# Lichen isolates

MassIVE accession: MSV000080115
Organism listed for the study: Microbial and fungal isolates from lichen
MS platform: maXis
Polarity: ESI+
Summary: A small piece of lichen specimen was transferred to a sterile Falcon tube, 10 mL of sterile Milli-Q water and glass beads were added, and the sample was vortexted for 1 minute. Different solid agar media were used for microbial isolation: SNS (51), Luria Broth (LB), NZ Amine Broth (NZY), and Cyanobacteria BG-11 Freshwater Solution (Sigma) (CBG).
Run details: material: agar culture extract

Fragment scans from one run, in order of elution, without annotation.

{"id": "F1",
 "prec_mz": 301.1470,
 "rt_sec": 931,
 "data": [[142.1214,37],[170.9120,38],[245.0774,47],[265.0204,57],[266.0162,50],[281.0477,49],[283.0354,53],[284.0363,40],[286.6880,40],[299.0635,100]]}

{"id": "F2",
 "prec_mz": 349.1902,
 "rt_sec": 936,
 "data": [[184.0477,64],[199.0600,76],[208.9634,90],[256.0609,63],[263.0412,73],[278.9362,75],[289.1733,100],[297.9128,68],[313.2442,64],[347.3124,63]]}

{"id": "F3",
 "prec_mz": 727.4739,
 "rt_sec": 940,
 "data": [[120.9666,68],[256.8739,100],[295.2293,75],[345.2165,79],[405.1617,83],[469.2909,77],[478.9200,77],[501.3151,72],[646.2396,85],[723.4850,91]]}

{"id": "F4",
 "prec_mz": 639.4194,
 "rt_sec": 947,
 "data": [[111.0543,92],[216.0893,78],[274.1436,74],[331.1986,75],[375.1905,83],[464.4356,74],[506.0228,78],[553.2935,100],[563.8456,69],[618.0138,83]]}

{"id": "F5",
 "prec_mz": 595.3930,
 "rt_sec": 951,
 "data": [[127.0437,74],[152.1236,100],[214.1260,91],[216.1049,95],[238.1339,74],[296.8108,94],[375.1978,76],[469.2340,89],[537.2794,77],[564.3507,85]]}

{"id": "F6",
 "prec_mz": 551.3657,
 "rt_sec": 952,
 "data": [[58.8907,78],[111.0436,78],[186.0836,79],[264.9196,91],[299.8047,100],[346.1667,76],[404.2678,87],[465.2362,87],[504.7913,84],[523.9746,81]]}

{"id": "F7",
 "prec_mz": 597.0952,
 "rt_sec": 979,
 "data": [[132.9218,80],[158.9615,100],[251.2331,70],[320.2891,72],[455.9937,73],[489.3544,75],[513.0753,72],[557.6799,73],[563.8823,90],[594.3412,87]]}

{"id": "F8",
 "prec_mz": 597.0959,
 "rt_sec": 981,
 "data": [[149.1289,93],[151.0405,76],[216.9089,85],[218.9008,83],[226.9475,79],[295.0030,100],[309.2072,90],[358.0537,79],[379.6984,79],[563.3532,78]]}

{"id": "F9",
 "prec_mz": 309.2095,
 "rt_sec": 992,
 "data": [[139.0441,49],[149.0246,52],[161.0033,73],[197.8599,58],[235.0726,61],[239.1547,49],[284.2935,99],[289.6811,51],[306.2038,54],[307.1581,100]]}

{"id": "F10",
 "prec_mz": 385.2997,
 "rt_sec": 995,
 "data": [[116.8690,85],[154.0717,80],[214.2471,72],[239.9682,68],[243.0984,70],[294.0198,100],[347.6835,72],[367.2986,89],[370.1611,78],[382.3252,87]]}

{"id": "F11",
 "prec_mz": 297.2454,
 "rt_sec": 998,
 "data": [[98.9867,61],[140.0126,62],[150.0247,56],[153.1219,59],[158.9623,62],[163.1163,70],[184.8828,81],[226.9515,100],[257.1256,59],[263.2121,74]]}

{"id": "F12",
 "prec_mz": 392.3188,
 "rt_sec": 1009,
 "data": [[138.0650,23],[157.1055,22],[221.1796,44],[222.1850,21],[244.2263,25],[246.9586,29],[276.2154,21],[355.0593,20],[389.8024,21],[392.3140,100]]}
